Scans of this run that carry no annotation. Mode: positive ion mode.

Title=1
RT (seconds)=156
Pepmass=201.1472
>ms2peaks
90.9505(6.6), 106.9934(7.7), 116.0703(9.4), 138.9629(6.1),
140.9606(13.6), 156.9741(19.5), 158.9689(36.8), 174.9845(27.9),
175.1195(12.8), 175.9830(5.4), 176.9806(100.0), 177.9807(5.4),
194.9892(21.6)
//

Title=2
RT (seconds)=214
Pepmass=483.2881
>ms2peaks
70.0683(5.3), 84.0828(3.9), 86.0979(10.4), 102.0564(3.4),
120.0805(7.7), 129.1009(6.3), 130.0848(7.5), 132.0822(3.2),
136.0747(12.2), 143.1187(3.6), 147.1114(5.9), 155.0791(3.5),
173.1311(3.9), 185.0907(9.1), 187.1430(3.6), 197.1307(4.1),
213.0871(7.2), 246.1804(3.8), 294.1809(5.2), 296.1204(6.5),
442.3053(5.5), 481.2628(100.0)
//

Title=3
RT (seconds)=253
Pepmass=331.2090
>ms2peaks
123.1149(4.4), 130.0657(4.1), 191.0256(3.6), 215.1250(4.5),
271.0550(4.4), 329.1936(21.0), 331.2084(100.0)
//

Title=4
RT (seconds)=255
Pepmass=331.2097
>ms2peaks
121.0841(4.5), 159.0909(5.8), 283.1096(4.3), 329.1944(13.7),
331.2080(100.0)
//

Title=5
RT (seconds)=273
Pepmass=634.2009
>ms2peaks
502.2571(3.4), 518.2225(3.2), 520.2690(6.2), 534.2200(5.0),
536.2356(100.0), 537.2395(32.0), 538.2365(12.4), 554.2446(10.2)
//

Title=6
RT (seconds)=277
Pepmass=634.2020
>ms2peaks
86.0974(6.5), 120.0813(10.4), 233.1659(10.6), 260.1950(3.0),
261.1580(3.9), 484.2541(3.3), 502.2569(3.9), 518.2276(5.0),
520.2664(5.8), 522.2455(3.9), 534.2219(3.7), 536.2358(100.0),
537.2393(31.9), 538.2352(11.1), 554.2452(8.0), 555.2529(3.7)
//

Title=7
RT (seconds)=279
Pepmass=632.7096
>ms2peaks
86.0978(9.2), 120.0815(9.2), 147.1118(3.4), 233.1648(9.8),
518.2230(4.0), 520.2686(5.3), 534.2240(3.9), 536.2347(100.0),
537.2385(29.2), 538.2397(7.1), 554.2482(12.8), 555.2488(4.1)
//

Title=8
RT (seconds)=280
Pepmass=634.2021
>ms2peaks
86.0990(5.9), 110.0726(3.2), 120.0814(4.7), 233.1658(3.6),
518.2247(5.0), 520.2713(6.5), 522.2478(3.9), 534.2226(4.3),
536.2347(100.0), 537.2379(33.9), 538.2391(10.2), 554.2441(10.1),
555.2513(4.9)
//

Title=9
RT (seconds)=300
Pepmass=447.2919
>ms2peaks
445.2756(17.5), 447.2927(100.0)
//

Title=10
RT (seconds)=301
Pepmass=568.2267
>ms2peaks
355.2641(11.9), 393.2066(14.6), 394.2089(3.8), 411.2205(43.9),
412.2263(13.5), 413.2680(3.3), 429.2313(52.9), 430.2333(11.2),
445.2216(5.5), 446.2267(4.0), 447.2415(40.5), 448.2458(16.7),
463.2473(3.8), 465.2520(15.2), 466.2583(7.8), 469.2865(3.4),
491.1779(11.7), 492.1811(6.2), 509.1864(29.4), 510.1916(8.1),
511.1808(3.7), 527.1985(100.0), 528.2014(28.1), 529.1940(7.7),
543.1949(7.4), 545.2077(36.2), 546.2075(17.9), 547.2115(3.1),
565.3053(3.6), 565.3602(3.2), 566.3691(3.6)
//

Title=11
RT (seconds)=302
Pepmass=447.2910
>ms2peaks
159.1178(5.3), 445.2773(58.1), 447.2892(100.0)
//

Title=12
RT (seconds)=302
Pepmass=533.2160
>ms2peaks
142.9388(24.3), 355.2644(4.2), 411.2215(9.3), 412.2185(4.0),
415.2383(3.2), 417.2399(8.8), 429.2324(14.1), 430.2281(3.2),
435.2482(6.1), 447.2411(23.4), 448.2392(3.8), 465.2542(35.2),
466.2590(7.2), 483.2631(100.0), 484.2648(23.5), 485.2704(3.6),
493.2473(3.7), 501.2758(5.0), 511.2618(9.1), 530.3455(6.7),
531.3549(6.4), 533.2151(6.2)
//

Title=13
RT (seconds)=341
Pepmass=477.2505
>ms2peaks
395.2308(4.7), 413.2372(9.6), 431.2473(40.8), 432.2507(8.9),
449.2559(100.0), 450.2607(34.2), 451.2627(4.4), 465.2521(4.9),
467.2667(3.7)
//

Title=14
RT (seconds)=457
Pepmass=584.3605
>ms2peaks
279.2309(5.6), 513.2888(7.1), 531.3021(9.7), 532.3001(5.1),
543.3405(7.4), 549.3116(4.6), 559.2982(9.0), 561.3450(100.0),
562.3500(45.6), 563.3395(6.6), 565.3572(4.1), 579.3566(38.1),
580.3572(18.1)
//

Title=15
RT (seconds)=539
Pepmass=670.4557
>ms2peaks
117.0905(4.5), 670.4562(100.0)
//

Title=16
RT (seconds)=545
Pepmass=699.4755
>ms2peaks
117.0911(12.2), 157.1058(4.2), 175.1331(4.5), 184.0778(3.0),
186.1242(2.7), 233.1755(5.1), 302.2102(3.1), 311.2900(2.8),
371.2420(3.0), 409.2691(4.2), 409.7745(3.1), 429.2883(4.2),
438.2953(4.9), 447.2863(3.9), 505.3294(5.3), 525.3491(3.1),
554.3702(2.6), 563.3744(4.2), 621.4144(3.7), 679.4515(3.6),
699.4801(100.0)
//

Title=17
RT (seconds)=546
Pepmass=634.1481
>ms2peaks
87.0450(19.4), 169.0507(13.1), 223.0628(23.5), 224.0650(10.9),
225.0607(31.9), 227.0514(13.7), 283.0455(9.3), 284.0484(11.6),
285.0098(18.5), 286.0081(10.5), 287.0067(40.0), 299.0611(29.1),
300.0601(25.1), 301.0573(29.9), 302.0658(12.2), 355.0687(31.8),
356.0723(27.8), 357.0683(62.5), 358.0304(8.8), 358.0727(55.2),
359.0620(24.3), 360.0284(16.1), 361.0263(12.7), 362.0263(20.6),
373.1007(20.3), 374.0980(10.2), 375.1015(10.6), 432.0834(13.9),
631.3997(15.9), 632.3483(8.7), 632.4625(10.1), 634.1490(100.0)
//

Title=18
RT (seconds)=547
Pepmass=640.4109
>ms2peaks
87.0448(8.3), 203.1277(2.4), 617.4013(8.8), 617.9120(2.1),
618.4057(2.3), 637.4211(2.2), 640.4095(100.0)
//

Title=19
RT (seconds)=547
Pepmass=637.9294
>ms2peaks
87.0452(100.0), 203.1262(20.3), 617.4098(49.7), 617.9218(25.8),
635.1473(43.8), 636.1454(37.2)
//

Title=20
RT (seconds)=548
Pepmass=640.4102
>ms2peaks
87.0445(10.6), 417.2457(2.4), 617.4053(3.8), 617.9025(4.1),
618.4151(2.8), 640.4113(100.0)
//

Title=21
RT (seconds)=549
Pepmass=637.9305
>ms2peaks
87.0451(100.0), 591.3718(19.9), 617.4068(34.5), 617.9069(33.3),
635.1441(31.3), 635.3973(22.8), 635.4454(26.0)
//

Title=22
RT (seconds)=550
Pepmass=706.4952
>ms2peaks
117.0901(4.6), 175.1315(4.0), 184.0748(12.9), 299.0775(4.1),
371.2380(6.2), 389.2473(4.8), 409.7705(6.9), 438.2870(9.9),
447.2987(6.9), 496.3283(4.1), 496.8281(4.4), 505.3380(7.8),
525.8539(4.0), 563.3723(6.8), 621.4232(4.5), 679.4512(5.9),
704.4663(4.6), 706.4865(100.0)
//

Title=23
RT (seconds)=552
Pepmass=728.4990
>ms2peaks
117.0899(3.3), 447.2944(2.3), 725.1465(2.6), 725.4846(9.3),
725.8244(3.4), 726.4996(2.3), 728.4992(100.0)
//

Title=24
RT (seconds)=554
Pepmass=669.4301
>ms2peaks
87.0460(10.0), 203.1276(1.9), 573.3674(1.6), 646.4274(5.5),
646.9238(4.4), 647.4191(1.8), 669.4316(100.0)
//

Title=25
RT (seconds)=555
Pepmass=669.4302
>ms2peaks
87.0460(4.1), 145.0875(2.0), 261.1667(2.5), 646.4250(6.2),
646.9290(4.4), 647.4433(2.6), 669.4326(100.0)
//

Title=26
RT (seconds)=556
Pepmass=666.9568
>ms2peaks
87.0460(100.0), 203.1328(24.6), 284.8139(35.0), 646.9277(38.8),
663.4306(30.0), 664.4402(32.2)
//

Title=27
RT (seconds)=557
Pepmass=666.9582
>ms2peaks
87.0454(100.0), 646.4438(36.8), 646.9514(31.8), 663.4358(33.3)
//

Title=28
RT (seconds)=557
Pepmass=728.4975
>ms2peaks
724.8055(5.1), 725.1428(17.1), 725.4897(29.7), 725.8165(10.6),
726.1608(6.8), 726.4856(5.0), 728.5004(100.0)
//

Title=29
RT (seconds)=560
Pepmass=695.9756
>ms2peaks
87.0459(100.0), 117.0906(14.4), 203.1265(31.1), 204.1304(14.6),
409.2678(15.4), 467.3047(13.0), 475.2900(13.2), 649.4139(12.7),
675.4487(31.4), 676.4518(22.2), 693.4727(20.1)
//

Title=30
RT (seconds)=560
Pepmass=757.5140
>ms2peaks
175.1331(5.1), 706.1592(3.0), 757.5209(100.0)
//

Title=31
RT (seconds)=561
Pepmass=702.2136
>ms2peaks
149.0468(4.0), 167.0562(5.7), 184.0728(5.9), 223.0623(19.9),
225.0444(11.5), 226.0428(4.1), 281.0515(7.1), 285.0111(18.4),
286.0099(8.1), 287.0121(3.4), 299.0620(36.4), 300.0613(6.9),
301.0512(6.6), 341.0188(4.0), 342.2141(4.2), 355.0699(53.4),
356.0696(16.8), 357.0653(8.6), 358.0687(3.8), 359.0293(21.3),
360.0270(7.8), 361.0227(4.8), 371.0993(17.7), 372.1055(4.1),
373.0864(3.3), 409.2690(6.0), 429.0883(15.4), 438.2878(6.6),
467.3108(3.9), 675.9549(5.4), 698.4518(32.3), 698.9537(100.0),
699.4540(60.6), 699.9619(24.9), 700.2038(3.5), 700.4543(11.8)
//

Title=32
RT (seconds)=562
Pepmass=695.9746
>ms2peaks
87.0443(100.0), 157.1238(43.7), 389.2436(42.3), 438.2877(59.5),
439.2906(37.4), 467.3145(50.9), 675.4494(71.6), 675.9539(44.6),
694.4536(36.9)
//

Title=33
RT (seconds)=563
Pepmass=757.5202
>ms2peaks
117.0920(6.9), 175.1317(4.1), 186.1232(4.0), 233.1728(3.0),
727.4851(3.2), 757.5191(100.0)
//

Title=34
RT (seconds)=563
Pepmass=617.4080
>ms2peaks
157.1205(4.9), 289.9442(5.0), 350.9472(4.8), 353.9592(5.0),
393.9709(7.9), 413.9730(5.1), 415.9725(7.3), 455.9851(10.3),
475.9944(9.4), 477.9896(27.4), 479.2445(4.7), 540.0059(40.8),
558.0144(25.0), 615.4518(5.0), 615.5820(32.0), 617.4109(100.0)
//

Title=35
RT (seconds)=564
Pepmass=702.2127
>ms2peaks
167.0534(7.7), 184.0746(9.4), 223.0642(30.3), 224.0600(7.2),
225.0429(13.4), 266.9993(7.3), 281.0477(5.5), 285.0095(22.7),
297.0830(7.6), 299.0619(33.6), 300.0629(8.1), 355.0687(47.2),
356.0725(16.0), 357.0668(15.1), 359.0273(21.2), 360.0287(6.8),
361.0328(5.6), 371.1030(5.5), 372.1030(10.9), 409.2593(7.5),
429.0877(15.9), 438.2866(12.8), 447.2904(8.8), 496.3307(7.0),
675.9558(5.7), 676.4423(5.4), 698.4547(38.2), 698.9544(100.0),
699.4581(63.9), 699.9653(25.5), 700.4589(10.4)
//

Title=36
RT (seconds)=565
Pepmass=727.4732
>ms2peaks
87.0456(11.5), 203.1260(4.6), 319.2130(2.2), 704.4786(4.4),
704.9684(6.0), 705.4708(2.4), 724.8121(11.6), 725.1495(9.0),
725.4932(21.8), 725.8311(19.5), 727.4738(100.0)
//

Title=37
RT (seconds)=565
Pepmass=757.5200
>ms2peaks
117.0911(5.7), 389.2507(5.0), 505.3261(5.0), 757.5196(100.0)
//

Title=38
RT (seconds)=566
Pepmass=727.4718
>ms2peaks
81.0318(1.4), 87.0448(10.3), 115.0764(1.2), 117.0907(1.5),
203.1265(2.2), 341.1924(1.2), 496.3419(1.5), 704.4710(4.9),
704.9698(4.1), 705.4827(1.7), 724.8152(6.1), 725.1514(10.5),
725.4943(24.1), 725.8275(18.3), 727.4739(100.0)
//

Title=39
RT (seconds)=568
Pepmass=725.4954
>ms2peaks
87.0453(71.0), 99.0811(7.6), 203.1280(14.5), 233.1776(8.9),
341.1926(6.9), 380.2505(7.2), 389.2507(6.9), 417.2447(6.6),
447.2982(9.7), 467.8095(7.8), 505.3458(9.4), 563.3736(7.1),
704.4650(13.8), 704.9711(16.5), 725.5006(100.0)
//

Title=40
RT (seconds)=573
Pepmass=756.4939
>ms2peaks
87.0451(10.8), 88.0486(2.0), 145.0832(1.6), 157.1212(1.8),
200.1214(2.0), 203.1287(3.7), 341.1916(2.5), 733.4885(2.6),
733.9844(3.4), 754.5293(2.9), 756.4911(100.0)
//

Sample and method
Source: Mus musculus
Instrument: maXis
Preparation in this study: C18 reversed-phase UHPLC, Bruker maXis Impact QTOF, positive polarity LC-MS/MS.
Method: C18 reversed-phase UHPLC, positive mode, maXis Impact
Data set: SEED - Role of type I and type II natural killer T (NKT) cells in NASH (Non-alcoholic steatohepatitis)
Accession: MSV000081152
